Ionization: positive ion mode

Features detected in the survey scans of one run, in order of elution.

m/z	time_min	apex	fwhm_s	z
716.212	17.02	2.5e1	3	-
313.237	17.02	2.5e1	4	-
569.572	17.02	2.3e1	3	-
671.602	17.02	2.0e1	5	-
112.092	17.02	1.7e1	5	-
565.543	17.03	5.0e1	4	-
666.676	17.03	3.7e1	5	-
473.349	17.03	2.7e1	7	-
331.213	17.03	1.9e1	4	-
560.498	17.04	3.6e1	7	-
534.491	17.04	3.1e1	5	-
533.364	17.04	2.2e1	4	-
695.703	17.04	1.7e1	4	-
524.505	17.05	3.8e1	4	-
526.527	17.05	3.4e1	3	-
583.583	17.05	2.6e1	6	-
717.547	17.05	1.3e1	4	-
136.022	17.05	1.2e1	7	-
628.575	17.06	2.9e1	5	-
103.955	17.06	2.6e1	11	-
694.710	17.06	2.5e1	5	-
504.433	17.06	2.1e1	4	-
438.388	17.06	1.7e1	5	-
579.550	17.06	4.5e1	15	-
510.494	17.06	4.0e1	7	-
609.599	17.06	3.9e1	4	-
643.570	17.06	2.0e1	4	-
548.503	17.07	3.9e1	15	-
649.641	17.07	3.8e1	13	-
429.316	17.07	3.3e1	8	-
651.670	17.07	2.6e1	4	-
954.610	17.07	1.7e1	4	-
146.980	17.08	4.3e1	12	-
630.587	17.08	4.2e1	4	-
599.507	17.08	3.2e1	3	-
525.509	17.08	2.7e1	4	-
124.088	17.08	1.4e1	8	-
607.589	17.09	4.6e1	7	-
704.699	17.09	3.4e1	6	-
661.625	17.09	3.4e1	3	-
647.620	17.09	3.1e1	5	-
313.231	17.09	3.0e1	6	-
523.491	17.09	2.9e1	10	-
530.445	17.09	1.6e1	5	-
457.337	17.09	1.1e1	3	-
540.550	17.10	5.0e1	4	-
357.256	17.10	5.0e1	9	-
588.539	17.10	4.5e1	4	-
443.334	17.10	3.7e1	7	-
751.512	17.10	2.8e1	7	-
629.566	17.10	2.8e1	5	-
514.520	17.10	2.1e1	13	-
764.518	17.10	2.1e1	6	-
261.132	17.10	1.9e1	6	-
102.081	17.10	1.8e1	5	-
639.668	17.10	1.7e1	2	-
478.433	17.10	1.5e1	4	-
727.703	17.10	1.1e1	5	-
600.533	17.11	4.4e1	12	-
534.493	17.11	4.4e1	5	-
686.637	17.11	3.6e1	5	-
584.597	17.11	3.1e1	4	-
700.636	17.11	2.7e1	4	-
708.734	17.11	2.6e1	4	-
643.587	17.11	2.6e1	6	-
265.965	17.11	2.6e1	5	-
541.543	17.11	2.4e1	5	-
465.409	17.11	1.4e1	4	-
617.572	17.12	3.9e1	2	-
549.500	17.12	3.6e1	6	-
702.675	17.12	3.6e1	16	-
535.489	17.12	3.4e1	6	-
532.469	17.12	3.0e1	5	-
583.602	17.12	2.9e1	4	-
484.366	17.12	2.4e1	4	-
410.341	17.12	2.2e1	10	-
359.234	17.12	1.5e1	5	-
674.647	17.12	4.6e1	9	1
401.284	17.12	4.4e1	4	-
589.534	17.12	4.3e1	10	-
526.543	17.12	3.5e1	4	-
619.440	17.12	3.1e1	5	-
371.275	17.12	3.0e1	10	-
689.538	17.12	2.1e1	3	-
505.433	17.12	2.0e1	11	-
567.550	17.13	4.9e1	6	-
672.621	17.13	4.5e1	3	-
619.588	17.13	4.4e1	2	-
690.675	17.13	4.3e1	7	-
385.288	17.13	4.1e1	5	-
561.503	17.13	3.7e1	3	-
217.104	17.13	3.2e1	12	-
697.622	17.13	2.0e1	5	-
708.751	17.13	1.7e1	3	-
538.531	17.14	5.0e1	7	-
593.579	17.14	4.9e1	3	-
708.490	17.14	3.8e1	6	-
546.491	17.14	3.2e1	8	-
569.571	17.14	2.4e1	5	-
742.698	17.14	2.0e1	11	-
510.496	17.15	4.5e1	4	-
560.509	17.15	3.7e1	7	-
663.642	17.15	3.5e1	7	-
553.547	17.15	3.3e1	4	-
698.645	17.15	3.3e1	6	-
102.127	17.15	3.2e1	20	-
508.481	17.15	2.4e1	5	-
533.472	17.15	2.1e1	3	-
158.966	17.15	1.3e1	10	-
524.510	17.16	5.0e1	8	-
522.490	17.16	4.1e1	9	-
573.495	17.16	3.6e1	5	-
542.560	17.16	3.1e1	4	-
571.470	17.16	2.8e1	4	-
341.263	17.16	2.7e1	3	-
556.447	17.16	2.1e1	4	-
441.303	17.17	4.1e1	4	-
679.668	17.17	2.8e1	5	-
712.638	17.17	2.7e1	5	-
565.535	17.17	5.1e1	16	-
273.165	17.17	4.6e1	4	-
609.608	17.17	4.5e1	7	-
567.559	17.17	4.3e1	12	-
542.432	17.17	1.5e1	7	-
500.508	17.17	1.3e1	7	-
520.473	17.18	3.8e1	11	-
653.571	17.18	2.3e1	8	-
530.451	17.18	1.6e1	4	-
596.488	17.18	1.6e1	4	-
534.500	17.19	3.9e1	2	-
575.521	17.19	3.8e1	6	-
730.700	17.19	2.9e1	8	-
570.591	17.19	2.9e1	8	-
102.129	17.19	2.7e1	4	-
424.357	17.19	2.5e1	6	-
696.624	17.19	2.4e1	3	-
728.709	17.19	2.2e1	5	-
717.672	17.19	1.8e1	5	-
690.658	17.20	4.6e1	4	-
572.494	17.20	3.3e1	5	-
546.500	17.20	2.9e1	4	-
429.308	17.20	2.7e1	8	-
719.520	17.20	2.7e1	8	-
724.669	17.20	2.0e1	6	-
637.630	17.21	4.9e1	6	-
548.509	17.21	4.8e1	8	-
635.614	17.21	4.1e1	3	-
512.511	17.21	4.0e1	7	-
586.526	17.21	3.4e1	2	-
718.693	17.21	3.2e1	6	-
103.959	17.21	3.1e1	4	-
533.360	17.21	2.3e1	5	-
549.510	17.22	4.3e1	9	-
601.525	17.22	4.2e1	12	-
419.313	17.22	3.9e1	8	-
615.559	17.22	3.5e1	8	-
714.684	17.22	2.9e1	4	-
657.591	17.22	2.6e1	7	-
102.091	17.22	2.1e1	6	-
331.202	17.22	1.5e1	7	-
598.642	17.22	1.4e1	5	-
554.433	17.22	1.3e1	5	-
551.525	17.22	4.0e1	7	-
537.507	17.22	3.8e1	16	-
385.292	17.22	3.6e1	7	-
619.577	17.22	3.6e1	3	-
217.101	17.22	2.9e1	4	-
532.477	17.22	2.9e1	4	-
273.169	17.22	2.7e1	7	-
674.645	17.23	4.7e1	3	-
603.552	17.23	4.6e1	6	-
680.678	17.23	4.4e1	5	-
487.364	17.23	4.4e1	9	-
532.487	17.23	3.4e1	13	-
571.474	17.23	2.8e1	4	-
544.491	17.23	2.7e1	3	-
304.974	17.23	2.1e1	4	-
511.478	17.23	2.1e1	5	-
583.464	17.23	1.6e1	4	-
450.403	17.23	1.2e1	3	-
562.529	17.24	5.0e1	3	-
704.703	17.24	3.8e1	6	-
705.524	17.24	3.1e1	4	-
575.401	17.24	2.5e1	12	-
543.442	17.24	2.0e1	7	-
661.493	17.24	1.5e1	5	-
593.563	17.25	5.0e1	6	-
565.546	17.25	4.1e1	3	-
642.590	17.25	3.1e1	4	-
112.087	17.25	2.6e1	14	-
521.474	17.25	2.3e1	4	-
492.450	17.25	2.1e1	8	-
614.542	17.26	4.4e1	5	-
510.497	17.26	3.2e1	3	-
391.281	17.26	2.5e1	6	-
504.426	17.26	1.4e1	4	-
491.423	17.26	1.4e1	3	-
664.660	17.27	4.6e1	4	-
631.585	17.27	4.1e1	9	-
559.483	17.27	3.3e1	6	-
